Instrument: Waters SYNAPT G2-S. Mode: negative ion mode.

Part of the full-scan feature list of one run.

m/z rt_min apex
690.827 10.47 3.3e2
576.772 10.47 2.1e2
185.006 10.47 2.0e2
746.695 10.47 2.0e2
490.810 10.47 1.9e2
298.156 10.53 7.2e2
808.827 10.53 4.4e2
383.190 10.53 4.1e2
730.815 10.53 3.1e2
736.755 10.53 2.9e2
266.934 10.53 2.1e2
637.815 10.53 1.9e2
353.199 10.53 1.8e2
296.872 10.53 1.6e2
212.911 10.61 5.5e2
236.960 10.61 3.9e2
794.707 10.61 3.8e2
365.137 10.61 2.7e2
521.910 10.61 2.2e2
822.728 10.61 1.8e2
842.692 10.61 1.4e2
774.789 10.67 5.5e2
141.924 10.67 5.0e2
764.756 10.67 3.6e2
842.778 10.67 2.1e2
756.738 10.67 1.9e2
478.846 10.67 1.8e2
668.772 10.80 2.7e2
364.869 10.80 2.7e2
128.035 10.80 2.5e2
168.989 10.80 2.2e2
664.825 10.80 2.1e2
299.149 10.80 2.1e2
820.700 10.80 1.9e2
101.934 10.88 8.2e2
766.765 10.88 3.2e2
553.859 10.88 2.8e2
606.866 10.88 2.4e2
279.163 10.88 2.4e2
680.793 10.88 2.1e2
